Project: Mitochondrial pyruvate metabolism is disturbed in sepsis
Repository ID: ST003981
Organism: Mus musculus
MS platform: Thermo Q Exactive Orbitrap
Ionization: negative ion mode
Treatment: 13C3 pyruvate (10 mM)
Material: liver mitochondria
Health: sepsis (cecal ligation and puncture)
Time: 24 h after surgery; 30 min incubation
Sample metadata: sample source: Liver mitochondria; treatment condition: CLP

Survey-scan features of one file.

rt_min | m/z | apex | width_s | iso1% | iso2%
17.14 | 161.046 | 8.7e6 | 22 | - | -
17.14 | 284.113 | 7.6e5 | 38 | 15 | -
17.20 | 147.030 | 1.1e6 | 2 | - | -
17.23 | 147.030 | 1.1e6 | 5 | - | -
17.24 | 145.070 | 3.9e5 | 40 | - | -
17.32 | 144.067 | 6.2e6 | 41 | - | -
17.33 | 226.069 | 7.3e5 | 38 | - | -
17.35 | 286.238 | 4.0e5 | 51 | - | -
17.39 | 100.934 | 7.9e6 | 42 | - | -
17.50 | 286.128 | 1.1e6 | 53 | - | -
17.51 | 170.082 | 7.9e6 | 45 | 10 | -
17.51 | 147.030 | 1.1e6 | 12 | - | -
17.52 | 282.097 | 7.3e5 | 34 | - | -
17.59 | 145.087 | 9.9e6 | 18 | - | -
17.60 | 217.071 | 3.2e5 | 81 | - | -
17.61 | 368.152 | 3.8e5 | 380 | - | -
17.65 | 147.030 | 1.2e6 | 6 | - | -
17.66 | 175.097 | 6.7e6 | 48 | 9 | -
17.71 | 165.019 | 2.4e6 | 28 | - | -
17.71 | 138.092 | 3.3e5 | 76 | - | -
17.74 | 274.165 | 1.1e6 | 55 | - | -
17.75 | 187.097 | 4.3e6 | 88 | - | -
17.75 | 286.165 | 2.3e6 | 65 | - | -
17.75 | 159.066 | 1.6e6 | 55 | 7 | -
17.75 | 167.035 | 1.4e6 | 27 | - | -
17.75 | 147.030 | 1.2e6 | 8 | - | -
17.79 | 287.168 | 3.4e5 | 47 | - | -
17.82 | 147.030 | 9.7e5 | 2 | - | -
17.84 | 236.092 | 5.5e5 | 45 | - | -
17.84 | 303.191 | 4.7e5 | 90 | - | -
17.85 | 143.108 | 3.5e6 | 41 | 9 | -
17.85 | 128.108 | 7.9e5 | 42 | - | -
17.85 | 238.072 | 4.4e5 | 32 | - | -
17.85 | 182.118 | 1.5e6 | 51 | 11 | -
17.85 | 147.030 | 1.1e6 | 3 | - | -
17.85 | 188.101 | 4.4e5 | 38 | - | -
17.91 | 157.051 | 1.8e6 | 35 | 9 | -
17.98 | 147.030 | 1.1e6 | 7 | - | -
18.00 | 205.035 | 4.5e5 | 28 | - | -
18.07 | 161.046 | 9.0e6 | 51 | - | -
18.07 | 147.030 | 1.1e6 | 8 | - | -
18.18 | 147.030 | 1.1e6 | 10 | - | -
18.27 | 243.123 | 3.6e5 | 47 | - | -
18.29 | 353.160 | 3.2e5 | 30 | - | -
18.32 | 243.171 | 3.8e5 | 63 | - | -
18.36 | 161.046 | 8.4e6 | 13 | - | -
18.36 | 195.066 | 3.5e5 | 436 | - | -
18.39 | 143.071 | 2.7e6 | 52 | 9 | -
18.39 | 137.024 | 1.4e6 | 34 | - | -
18.40 | 147.030 | 1.1e6 | 8 | - | -
18.40 | 195.150 | 5.7e5 | 55 | - | -
18.50 | 228.087 | 5.2e5 | 56 | - | -
18.57 | 219.087 | 4.0e5 | 29 | - | -
18.66 | 154.051 | 1.2e6 | 33 | - | -
18.66 | 230.139 | 7.6e5 | 42 | - | -
18.69 | 186.113 | 4.0e6 | 53 | 10 | -
18.70 | 147.030 | 1.2e6 | 19 | - | -
18.75 | 203.092 | 3.3e5 | 54 | - | -
18.76 | 231.087 | 7.9e5 | 37 | - | -
18.79 | 282.170 | 3.3e5 | 52 | - | -
18.80 | 161.046 | 9.0e6 | 17 | - | -
18.80 | 155.002 | 5.9e6 | 322 | 2 | -
18.80 | 113.022 | 1.1e6 | 220 | - | -
18.80 | 99.006 | 5.4e5 | 191 | - | -
18.85 | 353.160 | 3.2e5 | 15 | - | -
18.86 | 161.046 | 8.4e6 | 4 | - | -
18.93 | 147.030 | 1.2e6 | 8 | - | -
18.96 | 131.046 | 5.1e5 | 53 | - | -
19.02 | 147.030 | 1.2e6 | 3 | - | -
19.03 | 161.046 | 8.3e6 | 10 | - | -
19.03 | 212.092 | 1.1e6 | 138 | - | -
19.06 | 178.087 | 1.3e6 | 49 | - | -
19.07 | 161.046 | 7.3e6 | 2 | - | -
19.11 | 225.160 | 5.1e5 | 38 | - | -
19.11 | 273.181 | 3.8e5 | 97 | - | -
19.15 | 147.030 | 1.3e6 | 8 | - | -
19.16 | 169.012 | 3.2e5 | 172 | - | -
19.19 | 147.030 | 1.3e6 | 2 | - | -
19.20 | 161.046 | 9.2e6 | 9 | - | -
19.22 | 147.030 | 1.3e6 | 3 | - | -
19.22 | 221.139 | 3.4e5 | 70 | - | -
19.25 | 260.186 | 3.4e5 | 64 | - | -
19.26 | 353.160 | 4.0e5 | 17 | - | -
19.29 | 147.030 | 1.2e6 | 2 | - | -
19.34 | 99.082 | 1.3e6 | 35 | - | -
19.34 | 260.149 | 1.2e6 | 69 | - | -
19.36 | 147.030 | 1.4e6 | 5 | - | -
19.41 | 147.030 | 1.4e6 | 5 | - | -
19.42 | 161.046 | 8.4e6 | 15 | - | -
19.44 | 240.087 | 6.5e5 | 38 | - | -
19.44 | 282.134 | 5.8e5 | 35 | - | -
19.45 | 169.062 | 9.4e5 | 31 | - | -
19.48 | 285.181 | 5.3e5 | 55 | - | -
19.50 | 161.046 | 1.0e7 | 6 | - | -
19.50 | 127.076 | 3.9e6 | 24 | - | -
19.50 | 141.092 | 2.9e6 | 123 | 9 | -
19.50 | 147.030 | 1.5e6 | 3 | - | -
19.50 | 158.090 | 1.0e6 | 55 | - | -
19.50 | 163.040 | 8.0e5 | 35 | - | -
19.51 | 239.140 | 1.3e6 | 37 | 14 | -
19.54 | 203.128 | 6.7e5 | 81 | - | -
19.55 | 172.098 | 5.1e6 | 131 | - | -
19.59 | 171.066 | 9.1e6 | 9 | - | -
19.62 | 161.046 | 9.5e6 | 14 | - | -
19.62 | 199.097 | 5.5e5 | 39 | - | -
19.62 | 173.101 | 4.1e5 | 63 | - | -
19.70 | 187.097 | 5.7e6 | 30 | 10 | -
19.72 | 353.160 | 3.3e5 | 18 | - | -
19.78 | 135.045 | 5.1e6 | 22 | 8 | -
19.78 | 147.030 | 1.5e6 | 25 | - | -
19.79 | 195.100 | 6.9e5 | 26 | - | -
19.82 | 97.066 | 4.1e5 | 35 | - | -
19.86 | 250.108 | 5.1e6 | 34 | 15 | -
19.86 | 352.157 | 2.6e6 | 390 | - | -
19.86 | 286.238 | 9.3e5 | 55 | - | -
19.86 | 222.150 | 6.6e5 | 94 | - | -
19.86 | 172.106 | 4.7e5 | 31 | - | -
19.87 | 252.087 | 5.0e5 | 26 | - | -
19.95 | 171.103 | 4.3e6 | 38 | - | -
19.95 | 147.030 | 1.5e6 | 2 | - | -
19.99 | 300.217 | 4.2e5 | 60 | - | -
19.99 | 187.117 | 3.9e5 | 34 | - | -
20.01 | 147.030 | 1.3e6 | 3 | - | -
20.04 | 161.046 | 8.6e6 | 20 | - | -
20.04 | 185.129 | 4.5e5 | 40 | - | -
20.08 | 169.087 | 1.5e6 | 111 | - | -
20.08 | 100.077 | 4.7e5 | 26 | - | -
20.09 | 214.108 | 2.7e6 | 53 | 11 | -
20.11 | 147.041 | 1.4e6 | 21 | - | -
20.15 | 147.030 | 1.5e6 | 13 | - | -
20.15 | 125.097 | 9.8e5 | 82 | - | -
20.20 | 399.322 | 3.5e5 | 28 | - | -
20.26 | 154.124 | 1.1e6 | 24 | - | -
20.27 | 147.030 | 1.4e6 | 5 | - | -
20.28 | 256.228 | 8.3e5 | 39 | - | -
20.32 | 224.165 | 3.3e5 | 44 | - | -
20.38 | 147.030 | 1.5e6 | 6 | - | -
20.42 | 161.046 | 8.9e6 | 9 | - | -
20.42 | 200.129 | 4.7e6 | 31 | 11 | -
20.44 | 290.196 | 3.4e5 | 111 | - | -
20.50 | 189.077 | 6.5e5 | 66 | - | -
20.57 | 298.201 | 5.1e5 | 39 | - | -
20.60 | 161.046 | 9.0e6 | 42 | - | -
20.60 | 185.045 | 3.6e5 | 254 | - | -
20.61 | 182.118 | 8.3e6 | 36 | 10 | -
20.61 | 227.176 | 5.0e5 | 49 | - | -
20.62 | 213.113 | 3.1e5 | 30 | - | -
20.71 | 272.113 | 1.2e6 | 58 | - | -
20.76 | 295.201 | 1.0e6 | 25 | - | -
20.76 | 219.102 | 3.7e5 | 25 | - | -
20.79 | 369.175 | 3.3e5 | 25 | - | -
20.81 | 147.030 | 1.4e6 | 12 | - | -
20.82 | 241.105 | 2.0e6 | 21 | - | -
20.83 | 319.211 | 3.8e5 | 14 | - | -
20.84 | 160.109 | 4.0e5 | 17 | - | -
20.85 | 161.109 | 4.4e5 | 23 | - | -
20.88 | 243.142 | 5.2e5 | 31 | - | -
20.88 | 124.113 | 3.7e5 | 18 | - | -
20.91 | 184.098 | 4.3e6 | 24 | 10 | -
20.91 | 168.103 | 1.0e6 | 47 | - | -
20.91 | 159.100 | 7.7e5 | 16 | - | -
20.92 | 168.067 | 1.4e6 | 62 | - | -
20.92 | 122.061 | 7.8e5 | 49 | - | -
20.93 | 279.207 | 3.6e6 | 27 | 18 | -
20.95 | 137.085 | 6.7e5 | 22 | - | -
20.97 | 126.092 | 4.6e5 | 35 | - | -
20.98 | 339.227 | 2.2e6 | 27 | 20 | -
20.98 | 253.119 | 8.6e5 | 24 | - | -
21.01 | 256.118 | 2.3e6 | 130 | - | -
21.01 | 187.117 | 8.1e5 | 30 | - | -
21.01 | 159.106 | 7.6e5 | 17 | - | -
21.03 | 259.137 | 4.6e5 | 29 | - | -
21.07 | 115.076 | 1.8e6 | 32 | - | -
21.07 | 253.191 | 8.9e5 | 31 | - | -
21.08 | 186.113 | 7.9e6 | 32 | - | -
21.08 | 147.030 | 1.4e6 | 16 | - | -
21.08 | 144.103 | 9.2e5 | 100 | - | -
21.09 | 185.028 | 5.2e6 | 30 | - | -
21.09 | 313.212 | 1.6e6 | 33 | - | -
21.09 | 302.196 | 7.4e5 | 43 | - | -
21.10 | 252.087 | 4.7e5 | 35 | - | -
21.12 | 189.113 | 6.7e5 | 17 | - | -
21.16 | 272.186 | 2.0e6 | 36 | - | -
21.16 | 213.169 | 5.2e5 | 32 | - | -
21.17 | 353.159 | 3.1e5 | 5 | - | -
21.18 | 186.031 | 5.3e5 | 29 | - | -
21.25 | 147.030 | 1.3e6 | 22 | - | -
21.25 | 326.196 | 1.2e6 | 28 | - | -
21.26 | 212.165 | 4.0e6 | 35 | - | -
21.26 | 227.128 | 2.4e6 | 20 | - | -
21.26 | 252.123 | 1.7e6 | 32 | - | -
21.26 | 353.160 | 3.2e5 | 6 | - | -
21.27 | 202.108 | 2.2e6 | 199 | 10 | -
21.28 | 243.123 | 8.3e5 | 23 | - | -
21.29 | 228.132 | 3.2e5 | 21 | - | -
21.31 | 198.077 | 4.5e5 | 270 | - | -
21.31 | 226.072 | 3.7e5 | 92 | - | -
21.33 | 286.238 | 2.2e6 | 32 | - | -
21.33 | 312.180 | 9.8e5 | 24 | 16 | -
21.33 | 245.139 | 5.5e5 | 32 | - | -
21.35 | 239.090 | 9.5e5 | 17 | - | -
21.36 | 215.092 | 5.6e5 | 23 | - | -
21.36 | 287.241 | 3.7e5 | 28 | - | -
21.39 | 185.045 | 3.3e5 | 20 | - | -
21.40 | 246.134 | 9.7e5 | 19 | - | -
21.40 | 197.082 | 3.3e5 | 99 | - | -
21.40 | 241.108 | 3.2e5 | 12 | - | -
21.41 | 113.097 | 8.5e6 | 21 | 8 | -
21.41 | 143.071 | 2.9e6 | 25 | 8 | -
21.41 | 214.145 | 2.6e6 | 22 | 11 | -
21.41 | 271.154 | 6.7e5 | 36 | - | -
21.44 | 367.160 | 3.8e5 | 14 | - | -
21.44 | 313.248 | 3.3e5 | 24 | - | -
21.48 | 211.153 | 1.6e6 | 19 | - | -
21.48 | 244.118 | 1.3e6 | 28 | 11 | -
21.48 | 215.111 | 3.2e5 | 28 | - | -
21.49 | 269.113 | 6.8e5 | 20 | - | -
21.51 | 214.108 | 2.6e6 | 33 | - | -
21.53 | 130.087 | 6.5e5 | 61 | - | -
21.56 | 209.137 | 3.7e5 | 67 | - | -
21.58 | 174.077 | 6.7e5 | 19 | - | -
21.59 | 208.134 | 2.9e6 | 50 | - | -
21.63 | 173.082 | 3.3e6 | 27 | - | -
21.63 | 298.128 | 6.9e5 | 35 | - | -
21.64 | 298.237 | 7.1e5 | 24 | - | -
21.68 | 257.150 | 4.1e5 | 46 | - | -
21.71 | 241.108 | 3.3e5 | 18 | - | -
21.72 | 395.148 | 8.0e5 | 55 | - | -
21.72 | 134.895 | 3.8e5 | 37 | - | -
21.73 | 265.130 | 4.0e5 | 19 | - | -
21.75 | 216.124 | 1.4e6 | 19 | 14 | -
21.76 | 184.098 | 5.3e6 | 21 | 9 | -
21.76 | 128.108 | 2.2e6 | 23 | - | -
21.76 | 386.253 | 3.2e5 | 46 | - | -
21.77 | 172.106 | 5.4e5 | 28 | - | -
21.77 | 255.072 | 4.5e5 | 69 | - | -
21.77 | 294.131 | 3.9e5 | 15 | - | -
21.77 | 268.227 | 3.5e5 | 24 | - | -
21.78 | 161.046 | 9.1e6 | 43 | - | -
21.78 | 242.103 | 9.8e5 | 34 | - | -
21.78 | 422.202 | 4.8e5 | 16 | - | -
21.79 | 241.108 | 3.3e5 | 14 | - | -
21.80 | 171.103 | 5.7e6 | 38 | - | -
21.80 | 441.296 | 5.8e5 | 16 | - | -
21.85 | 317.207 | 5.8e5 | 29 | - | -
21.87 | 289.184 | 1.9e6 | 32 | - | -
21.87 | 464.105 | 7.3e5 | 41 | - | -
21.88 | 192.139 | 1.6e6 | 30 | 14 | -
21.88 | 230.139 | 1.5e6 | 24 | 12 | -
21.88 | 264.136 | 8.6e5 | 29 | - | -
21.91 | 274.165 | 1.9e6 | 30 | 14 | -
21.91 | 266.133 | 3.1e5 | 36 | - | -
21.92 | 157.106 | 1.4e6 | 30 | - | -
21.92 | 297.217 | 4.3e5 | 27 | - | -
21.92 | 388.269 | 3.9e5 | 42 | - | -
21.95 | 280.154 | 9.5e5 | 39 | - | -
21.96 | 316.175 | 4.8e5 | 95 | - | -
21.98 | 194.118 | 7.2e5 | 27 | - | -
21.99 | 240.069 | 4.0e5 | 16 | - | -
22.01 | 250.119 | 4.5e5 | 27 | - | -
22.02 | 211.097 | 5.7e5 | 37 | - | -
22.07 | 161.046 | 9.4e6 | 21 | - | -
22.07 | 153.056 | 2.2e6 | 103 | 10 | -
22.10 | 232.155 | 3.5e5 | 38 | - | -
22.11 | 273.189 | 9.1e5 | 25 | - | -
22.15 | 337.284 | 5.0e5 | 82 | - | -
22.17 | 158.119 | 7.4e6 | 100 | 8 | -
22.17 | 272.186 | 6.1e6 | 24 | - | -
22.17 | 284.222 | 4.7e6 | 27 | 17 | -
22.17 | 230.103 | 4.5e6 | 18 | 11 | -
22.17 | 213.169 | 3.7e5 | 32 | - | -
22.18 | 199.097 | 9.1e5 | 32 | - | -
22.18 | 236.092 | 4.5e5 | 22 | - | -
22.20 | 325.248 | 5.6e5 | 47 | - | -
22.21 | 273.181 | 6.3e5 | 29 | - | -
22.21 | 269.121 | 5.0e5 | 31 | - | -
22.24 | 271.202 | 3.1e5 | 112 | - | -
22.25 | 185.082 | 3.3e6 | 55 | 9 | -
22.25 | 286.238 | 2.5e6 | 31 | - | -
22.25 | 168.139 | 2.2e6 | 16 | - | -
22.25 | 510.329 | 5.0e5 | 19 | - | -
22.25 | 314.232 | 3.5e5 | 19 | - | -
22.27 | 220.097 | 3.3e5 | 63 | - | -
22.28 | 231.171 | 5.7e5 | 21 | - | -
22.30 | 154.124 | 8.1e5 | 26 | - | -
22.31 | 224.129 | 5.1e6 | 54 | - | -
22.31 | 196.061 | 4.4e6 | 14 | 11 | -
22.31 | 268.118 | 3.8e6 | 53 | - | -
22.31 | 198.113 | 2.5e6 | 56 | - | -
22.31 | 125.061 | 2.3e6 | 50 | - | -
22.31 | 226.108 | 1.8e6 | 57 | - | -
22.31 | 201.124 | 1.6e6 | 17 | - | -
22.31 | 227.176 | 1.5e6 | 30 | 16 | -
22.31 | 169.051 | 4.9e5 | 21 | - | -
22.31 | 287.241 | 4.4e5 | 25 | - | -
22.32 | 255.134 | 8.9e5 | 16 | - | -
22.33 | 192.103 | 4.0e5 | 46 | - | -
22.34 | 174.113 | 1.3e6 | 32 | - | -
22.34 | 225.132 | 6.3e5 | 47 | - | -
22.35 | 241.127 | 7.3e5 | 54 | - | -
22.39 | 168.989 | 1.1e6 | 14 | - | -
22.39 | 143.091 | 3.3e5 | 24 | - | -
22.39 | 256.191 | 3.3e5 | 58 | - | -
22.42 | 401.337 | 3.9e5 | 31 | - | -
22.43 | 240.124 | 5.2e6 | 84 | - | -
22.44 | 142.087 | 3.9e6 | 29 | - | -
22.44 | 212.979 | 6.2e5 | 14 | - | -
22.45 | 213.124 | 2.9e6 | 18 | - | -
22.45 | 254.085 | 8.9e5 | 20 | - | -
22.45 | 319.141 | 4.1e5 | 18 | - | -
22.48 | 274.201 | 1.4e6 | 39 | 18 | -
22.48 | 237.160 | 1.0e6 | 20 | - | -
22.49 | 283.118 | 1.1e6 | 18 | - | -
22.50 | 214.127 | 3.3e5 | 14 | - | -
22.51 | 283.165 | 5.3e5 | 21 | - | -
22.53 | 357.274 | 3.4e5 | 33 | - | -
22.55 | 147.030 | 9.2e5 | 168 | - | -
22.55 | 314.269 | 8.2e5 | 18 | - | -
22.56 | 266.139 | 1.5e6 | 23 | - | -
22.56 | 314.123 | 3.7e5 | 28 | - | -
22.60 | 257.186 | 4.5e5 | 40 | - | -
22.60 | 311.196 | 3.4e5 | 43 | - | -
22.61 | 385.305 | 3.3e5 | 28 | - | -
22.63 | 209.166 | 8.9e6 | 23 | 13 | -
22.63 | 201.077 | 1.2e6 | 29 | - | -
22.63 | 169.051 | 4.5e5 | 6 | - | -
22.63 | 269.186 | 3.9e5 | 33 | - | -
22.65 | 352.156 | 1.4e6 | 103 | - | -
22.66 | 299.160 | 3.7e5 | 26 | - | -
22.68 | 270.243 | 6.6e6 | 29 | 17 | -
22.69 | 212.137 | 9.9e5 | 24 | - | -
22.69 | 271.056 | 6.2e5 | 14 | - | -
22.69 | 161.046 | 9.0e6 | 29 | - | -
22.70 | 185.129 | 1.4e6 | 19 | - | -
22.70 | 255.171 | 5.1e5 | 68 | - | -
22.70 | 270.080 | 4.8e5 | 14 | - | -
22.70 | 155.108 | 4.1e5 | 47 | - | -
22.72 | 209.129 | 6.5e5 | 22 | - | -
22.74 | 260.149 | 8.6e6 | 15 | 14 | -
22.74 | 264.123 | 1.5e6 | 19 | - | -
22.78 | 280.112 | 6.4e5 | 18 | - | -
22.78 | 169.051 | 4.6e5 | 9 | - | -
22.79 | 302.160 | 1.1e6 | 25 | - | -
22.79 | 172.106 | 4.2e5 | 14 | - | -
22.79 | 184.106 | 3.5e5 | 13 | - | -
22.79 | 149.061 | 3.4e5 | 20 | - | -
22.80 | 139.113 | 6.5e5 | 16 | - | -
22.81 | 278.115 | 1.8e6 | 19 | 13 | -
22.82 | 183.102 | 3.3e6 | 16 | - | -
22.82 | 358.058 | 6.6e5 | 14 | - | -
22.82 | 501.281 | 5.4e5 | 11 | - | -
22.83 | 113.061 | 2.6e6 | 26 | - | -
22.83 | 85.030 | 2.1e6 | 113 | - | -
22.83 | 230.176 | 1.6e6 | 24 | 13 | -
22.83 | 178.087 | 1.2e6 | 24 | - | -
22.83 | 128.080 | 4.1e5 | 28 | - | -
22.85 | 343.258 | 7.8e5 | 21 | - | -
22.85 | 299.196 | 3.8e5 | 97 | - | -
22.85 | 357.237 | 3.5e5 | 32 | - | -
22.86 | 115.076 | 1.9e6 | 22 | - | -
22.87 | 127.076 | 5.2e6 | 26 | - | -
22.87 | 215.148 | 2.5e6 | 16 | - | -
22.87 | 285.189 | 5.1e5 | 18 | - | -
22.87 | 167.071 | 3.1e5 | 125 | - | -
22.89 | 330.154 | 7.2e5 | 21 | - | -
22.89 | 321.129 | 3.4e5 | 11 | - | -
22.90 | 284.186 | 3.1e6 | 19 | - | -
22.90 | 312.144 | 4.8e5 | 119 | - | -
22.91 | 86.061 | 4.6e5 | 49 | - | -
22.95 | 471.271 | 8.9e5 | 11 | 23 | -
22.96 | 73.030 | 5.2e6 | 4 | - | -
22.96 | 327.264 | 2.4e6 | 18 | 19 | -
22.96 | 125.097 | 8.5e5 | 28 | - | -
22.96 | 487.266 | 3.4e5 | 12 | - | -
22.97 | 328.048 | 8.1e5 | 16 | - | -
22.97 | 438.198 | 4.3e5 | 16 | - | -
22.97 | 212.124 | 3.9e5 | 11 | - | -
22.98 | 156.139 | 2.1e6 | 14 | - | -
22.98 | 455.275 | 1.6e6 | 14 | 25 | -
22.98 | 211.080 | 1.1e6 | 15 | - | -
22.98 | 288.144 | 3.6e5 | 85 | - | -
22.99 | 254.103 | 1.2e6 | 37 | - | -
23.00 | 214.133 | 5.2e5 | 11 | - | -
23.00 | 310.237 | 4.2e5 | 12 | - | -
23.01 | 73.030 | 6.3e6 | 13 | 4 | -
23.01 | 169.087 | 2.9e6 | 16 | - | -
23.01 | 285.181 | 1.6e6 | 31 | 16 | -
23.01 | 294.131 | 1.1e6 | 11 | - | -
23.01 | 527.334 | 3.3e5 | 21 | - | -
23.02 | 422.202 | 1.5e6 | 13 | 19 | -
23.02 | 441.296 | 1.2e6 | 10 | 27 | -
23.03 | 188.093 | 2.1e6 | 35 | - | -
23.03 | 425.264 | 1.9e6 | 10 | 24 | -
23.03 | 226.136 | 8.4e5 | 11 | - | -
23.03 | 441.260 | 6.3e5 | 11 | - | -
23.03 | 498.318 | 5.5e5 | 14 | - | -
23.03 | 457.291 | 4.4e5 | 16 | - | -
23.03 | 401.228 | 4.2e5 | 13 | - | -
23.04 | 293.222 | 3.8e5 | 66 | - | -
23.06 | 226.137 | 1.4e6 | 13 | - | -
